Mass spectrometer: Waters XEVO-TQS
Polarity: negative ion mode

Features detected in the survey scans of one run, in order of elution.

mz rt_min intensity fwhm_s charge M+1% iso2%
133.223 3.00 2.8e6 11 - - -
134.503 3.00 2.6e6 24 - - -
298.906 3.00 2.4e6 16 - - -
231.751 3.00 2.3e6 13 - - -
134.375 3.00 2.3e6 21 - - -
282.838 3.00 2.0e6 29 - - -
136.488 3.00 1.9e6 24 - - -
200.445 3.00 1.8e6 29 - - -
232.007 3.00 1.6e6 45 - - -
136.552 3.00 1.6e6 32 - - -
203.134 3.00 1.4e6 37 - - -
201.406 3.00 1.0e6 61 - - -
140.393 3.05 3.4e6 18 - - -
299.034 3.05 3.3e6 24 - - -
298.522 3.05 2.2e6 18 - - -
283.030 3.05 2.2e6 13 - - -
231.815 3.05 1.8e6 26 - - -
141.994 3.05 1.8e6 16 - - -
147.820 3.05 1.7e6 29 - - -
146.603 3.05 1.6e6 40 - - -
283.414 3.05 1.6e6 18 - - -
146.539 3.05 1.3e6 26 - - -
201.790 3.05 1.2e6 13 - - -
202.558 3.05 1.1e6 32 - - -
201.150 3.09 3.2e6 40 - - -
147.051 3.09 3.1e6 8 - - -
137.000 3.09 2.2e6 47 - - -
146.859 3.09 1.9e6 42 - - -
202.814 3.09 1.4e6 55 - - -
146.667 3.14 2.4e6 37 - - -
282.774 3.14 1.4e6 21 - - -
207.808 3.14 8.6e5 21 - - -
120.930 3.18 3.7e6 21 - - -
120.802 3.18 3.0e6 8 - - -
120.610 3.18 2.8e6 11 - - -
121.314 3.18 2.0e6 21 - - -
165.426 3.18 1.9e6 18 - - -
205.439 3.18 1.8e6 26 - - -
120.482 3.18 1.7e6 13 - - -
157.167 3.18 1.3e6 45 - - -
164.465 3.22 3.8e6 11 - - -
171.060 3.22 3.5e6 16 - - -
121.250 3.22 3.4e6 11 - - -
120.546 3.22 2.9e6 11 - - -
165.810 3.22 1.3e6 11 - - -
254.798 3.22 1.2e6 24 - - -
204.159 3.22 1.2e6 21 - - -
136.040 3.22 8.5e5 37 - - -
58.442 3.27 1.7e6 16 - - -
154.862 3.27 1.2e6 24 - - -
168.947 3.27 1.2e6 18 - - -
59.979 3.27 6.5e5 18 - - -
135.847 3.31 1.5e6 21 - - -
205.375 3.31 1.4e6 16 - - -
205.887 3.31 1.1e6 29 - - -
118.817 3.31 1.0e6 26 - - -
118.753 3.31 9.6e5 37 - - -
169.267 3.31 8.1e5 18 - - -
255.374 3.36 1.6e6 63 - - -
203.454 3.36 1.4e6 29 - - -
135.655 3.36 1.2e6 16 - - -
175.285 3.36 1.1e6 18 - - -
60.171 3.36 7.4e5 26 - - -
178.678 3.36 5.4e5 16 - - -
172.788 3.40 2.1e6 26 - - -
172.468 3.40 1.2e6 32 - - -
147.115 3.44 1.1e6 21 - - -
154.734 3.44 1.0e6 26 - - -
178.870 3.44 1.0e6 40 - - -
248.844 3.44 8.6e5 16 - - -
194.748 3.44 8.0e5 21 - - -
205.311 3.44 5.8e5 21 - - -
172.660 3.49 1.7e6 21 - - -
178.806 3.49 1.2e6 21 - - -
233.031 3.49 9.3e5 11 - - -
59.786 3.49 7.5e5 16 - - -
154.926 3.53 1.2e6 29 - - -
154.606 3.53 8.3e5 32 - - -
203.390 3.53 7.5e5 13 - - -
179.062 3.58 1.1e6 32 - - -
95.192 3.62 1.7e6 32 - - -
205.631 3.62 1.6e6 34 - - -
197.308 3.62 7.2e5 34 - - -
346.022 3.71 1.3e6 13 - - -
345.830 3.71 1.2e6 11 - - -
156.975 3.71 1.2e6 79 - - -
194.491 3.75 1.8e6 16 - - -
202.878 3.75 6.2e5 21 - - -
164.658 3.80 3.3e6 26 - - -
203.006 3.80 1.6e6 24 - - -
202.686 3.80 1.5e6 26 - - -
318.752 3.84 3.4e6 18 - - -
195.068 3.84 3.2e6 13 - - -
195.132 3.84 3.1e6 16 - - -
175.221 3.84 3.0e6 24 - - -
194.812 3.84 2.6e6 26 - - -
174.517 3.84 2.5e6 18 - - -
194.748 3.84 2.4e6 24 - - -
195.004 3.84 2.3e6 13 - - -
318.815 3.84 2.1e6 24 - - -
255.118 3.84 1.9e6 24 - - -
212.993 3.84 1.7e6 21 - - -
195.196 3.84 1.6e6 24 - - -
254.926 3.84 1.6e6 29 - - -
196.668 3.84 1.5e6 24 - - -
255.310 3.84 1.3e6 24 - - -
124.003 3.84 1.2e6 16 - - -
94.488 3.84 9.6e5 26 - - -
241.226 3.88 3.2e6 13 - - -
239.625 3.88 2.2e6 16 - - -
240.330 3.88 2.0e6 26 - - -
237.129 3.88 2.0e6 32 - - -
162.929 3.88 1.8e6 18 - - -
242.506 3.88 1.6e6 37 - - -
202.750 3.88 1.4e6 21 - - -
124.067 3.88 1.3e6 24 - - -
203.326 3.88 1.2e6 42 - - -
157.103 3.88 1.2e6 37 - - -
243.211 3.88 1.2e6 18 - - -
196.732 3.88 8.7e5 50 - - -
282.774 3.88 8.5e5 26 - - -
159.152 3.88 6.7e5 21 - - -
240.714 3.93 4.3e6 18 - - -
240.970 3.93 3.8e6 24 - - -
235.016 3.93 3.5e6 29 - - -
237.769 3.93 3.4e6 29 - - -
234.760 3.93 3.4e6 13 - - -
240.522 3.93 3.4e6 26 - - -
238.281 3.93 3.3e6 16 - - -
239.049 3.93 3.3e6 32 - - -
234.952 3.93 3.1e6 21 - - -
237.641 3.93 3.1e6 16 - - -
242.698 3.93 3.1e6 21 - - -
236.873 3.93 2.9e6 16 - - -
239.754 3.93 2.9e6 16 - - -
241.162 3.93 2.9e6 21 - - -
238.537 3.93 2.8e6 45 - - -
237.705 3.93 2.8e6 18 - - -
234.632 3.93 2.7e6 42 - - -
243.082 3.93 2.3e6 21 - - -
234.440 3.93 2.2e6 11 - - -
238.473 3.93 2.2e6 21 - - -
239.241 3.93 2.1e6 21 - - -
238.153 3.93 2.1e6 32 - - -
236.553 3.93 1.9e6 24 - - -
239.177 3.93 1.9e6 24 - - -
238.409 3.93 1.9e6 26 - - -
242.634 3.93 1.9e6 34 - - -
240.074 3.93 1.9e6 26 - - -
242.826 3.93 1.8e6 42 - - -
242.378 3.93 1.5e6 32 - - -
242.762 3.93 1.5e6 34 - - -
162.865 3.93 1.4e6 32 - - -
237.193 3.93 1.3e6 26 - - -
158.511 3.93 1.2e6 18 - - -
160.368 3.93 6.6e5 18 - - -
240.906 3.97 4.3e6 32 - - -
238.025 3.97 4.3e6 13 - - -
242.954 3.97 4.1e6 11 - - -
173.044 3.97 3.6e6 29 - - -
237.897 3.97 3.3e6 21 - - -
234.696 3.97 3.2e6 24 - - -
238.985 3.97 3.2e6 18 - - -
240.458 3.97 3.2e6 26 - - -
236.745 3.97 3.1e6 24 - - -
235.080 3.97 2.9e6 18 - - -
239.689 3.97 2.9e6 13 - - -
240.394 3.97 2.7e6 29 - - -
236.937 3.97 2.5e6 18 - - -
238.665 3.97 2.4e6 24 - - -
237.577 3.97 2.3e6 24 - - -
237.449 3.97 2.3e6 34 - - -
239.561 3.97 2.1e6 24 - - -
234.568 3.97 2.0e6 32 - - -
236.617 3.97 2.0e6 18 - - -
243.018 3.97 1.8e6 21 - - -
236.425 3.97 1.8e6 32 - - -
201.854 3.97 1.6e6 16 - - -
235.144 3.97 1.6e6 21 - - -
123.683 3.97 1.4e6 29 - - -
240.010 3.97 1.4e6 47 - - -
160.432 3.97 1.3e6 18 - - -
235.272 3.97 1.3e6 21 - - -
239.369 3.97 1.2e6 29 - - -
241.290 3.97 1.2e6 24 - - -
162.545 3.97 1.2e6 16 - - -
167.026 3.97 1.2e6 34 - - -
163.121 3.97 1.2e6 16 - - -
236.296 3.97 1.1e6 21 - - -
238.729 4.01 3.5e6 26 - - -
241.098 4.01 3.3e6 21 - - -
238.857 4.01 3.2e6 40 - - -
239.433 4.01 3.0e6 11 - - -
236.681 4.01 2.4e6 21 - - -
239.113 4.01 2.4e6 24 - - -
235.208 4.01 2.2e6 13 - - -
242.570 4.01 2.2e6 29 - - -
236.809 4.01 2.2e6 37 - - -
237.001 4.01 2.1e6 26 - - -
196.796 4.01 1.8e6 42 - - -
